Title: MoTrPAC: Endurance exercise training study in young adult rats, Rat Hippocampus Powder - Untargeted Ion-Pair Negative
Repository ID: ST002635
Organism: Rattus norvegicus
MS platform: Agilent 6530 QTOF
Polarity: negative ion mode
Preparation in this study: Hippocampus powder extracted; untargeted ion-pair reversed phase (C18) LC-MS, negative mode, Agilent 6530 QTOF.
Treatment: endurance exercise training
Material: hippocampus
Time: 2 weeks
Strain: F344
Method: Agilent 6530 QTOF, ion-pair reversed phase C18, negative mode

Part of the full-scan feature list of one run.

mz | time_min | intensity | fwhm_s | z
762.170 | 10.23 | 1.9e3 | 7 | 1
740.188 | 10.25 | 4.9e3 | 7 | 1
299.069 | 10.25 | 1.7e3 | 7 | -
217.065 | 10.27 | 4.2e3 | 6 | -
302.043 | 10.27 | 3.4e3 | 6 | -
726.171 | 10.27 | 2.1e3 | 7 | 1
387.023 | 10.27 | 1.7e3 | 10 | -
457.120 | 10.27 | 1.5e3 | 5 | -
784.065 | 10.27 | 1.4e3 | 5 | -
435.137 | 10.28 | 2.6e3 | 5 | -
806.049 | 10.28 | 1.3e3 | 4 | -
444.068 | 10.30 | 3.3e3 | 7 | 1
871.099 | 10.30 | 1.2e3 | 5 | -
373.129 | 10.32 | 4.4e3 | 6 | 1
909.378 | 10.32 | 3.3e3 | 7 | 1
436.127 | 10.33 | 2.4e3 | 7 | -
913.153 | 10.33 | 1.3e3 | 7 | -
527.974 | 10.33 | 1.2e3 | 14 | -
872.130 | 10.33 | 1.2e3 | 9 | -
931.360 | 10.33 | 1.1e3 | 4 | 1
890.289 | 10.35 | 1.5e3 | 9 | -
774.074 | 10.37 | 2.0e3 | 6 | -
683.167 | 10.37 | 2.0e3 | 7 | 1
495.020 | 10.37 | 2.0e3 | 7 | -
517.004 | 10.37 | 1.3e3 | 3 | -
687.043 | 10.37 | 1.3e3 | 3 | -
748.158 | 10.37 | 1.3e3 | 7 | -
752.095 | 10.38 | 3.7e3 | 7 | 1
1015.162 | 10.38 | 3.4e3 | 7 | 1
637.123 | 10.38 | 3.2e3 | 4 | -
665.063 | 10.38 | 3.2e3 | 6 | -
572.217 | 10.38 | 2.8e3 | 7 | 1
1043.155 | 10.38 | 2.7e3 | 7 | 1
432.027 | 10.38 | 1.9e3 | 6 | -
407.068 | 10.38 | 1.8e3 | 8 | -
717.084 | 10.38 | 1.6e3 | 7 | 1
1065.141 | 10.38 | 1.5e3 | 4 | -
993.179 | 10.40 | 5.2e3 | 6 | 1
289.068 | 10.40 | 5.1e3 | 4 | -
410.043 | 10.40 | 4.9e3 | 7 | -
941.213 | 10.40 | 4.9e3 | 5 | -
667.106 | 10.40 | 4.6e3 | 6 | 1
650.146 | 10.40 | 4.1e3 | 8 | -
1078.168 | 10.40 | 3.9e3 | 6 | 1
963.195 | 10.40 | 3.4e3 | 4 | 1
1056.185 | 10.40 | 3.3e3 | 6 | 1
991.135 | 10.40 | 2.9e3 | 7 | 1
643.081 | 10.40 | 2.3e3 | 6 | -
1188.441 | 10.40 | 2.3e3 | 6 | 1
1094.160 | 10.40 | 1.9e3 | 6 | -
1100.146 | 10.40 | 1.8e3 | 6 | -
689.090 | 10.40 | 1.7e3 | 6 | -
429.052 | 10.40 | 1.4e3 | 9 | -
1196.109 | 10.40 | 1.3e3 | 7 | -
798.340 | 10.40 | 1.3e3 | 5 | -
870.038 | 10.40 | 1.2e3 | 9 | -
937.216 | 10.40 | 1.1e3 | 5 | -
68.245 | 10.42 | 4.0e3 | 7 | -
128.036 | 10.42 | 3.8e3 | 5 | -
949.213 | 10.42 | 3.8e3 | 5 | 1
749.114 | 10.42 | 3.6e3 | 5 | 1
933.247 | 10.42 | 3.6e3 | 4 | 1
146.046 | 10.42 | 3.4e3 | 6 | -
96.010 | 10.42 | 3.3e3 | 6 | -
727.131 | 10.42 | 3.3e3 | 6 | 1
1075.186 | 10.42 | 3.2e3 | 6 | 1
848.056 | 10.42 | 3.1e3 | 8 | 1
1158.133 | 10.42 | 3.1e3 | 5 | 1
730.112 | 10.42 | 2.9e3 | 7 | -
1174.128 | 10.42 | 2.6e3 | 6 | 1
95.255 | 10.42 | 2.2e3 | 6 | -
976.217 | 10.42 | 2.0e3 | 6 | -
401.057 | 10.42 | 2.0e3 | 7 | -
95.350 | 10.42 | 1.8e3 | 5 | -
771.099 | 10.42 | 1.8e3 | 5 | -
1180.112 | 10.42 | 1.7e3 | 7 | 1
1097.169 | 10.42 | 1.6e3 | 6 | 1
70.078 | 10.42 | 1.6e3 | 7 | -
67.996 | 10.42 | 1.6e3 | 5 | -
95.445 | 10.42 | 1.5e3 | 5 | -
226.036 | 10.42 | 1.4e3 | 7 | -
663.095 | 10.42 | 1.3e3 | 8 | -
95.541 | 10.42 | 1.2e3 | 5 | -
862.370 | 10.42 | 1.1e3 | 7 | -
768.088 | 10.42 | 1.1e3 | 7 | -
666.144 | 10.42 | 1.1e3 | 7 | -
68.163 | 10.43 | 4.3e3 | 6 | -
832.062 | 10.43 | 4.1e3 | 7 | 1
68.079 | 10.43 | 3.2e3 | 7 | -
68.329 | 10.43 | 3.0e3 | 7 | -
823.151 | 10.43 | 2.2e3 | 6 | -
68.411 | 10.43 | 1.9e3 | 6 | -
1166.461 | 10.43 | 1.8e3 | 6 | 1
423.038 | 10.43 | 1.5e3 | 6 | -
97.354 | 10.43 | 1.5e3 | 6 | -
806.367 | 10.43 | 1.3e3 | 6 | -
854.042 | 10.43 | 1.3e3 | 10 | -
840.389 | 10.43 | 1.2e3 | 4 | -
626.144 | 10.43 | 1.1e3 | 10 | -
69.995 | 10.45 | 1.4e3 | 8 | -
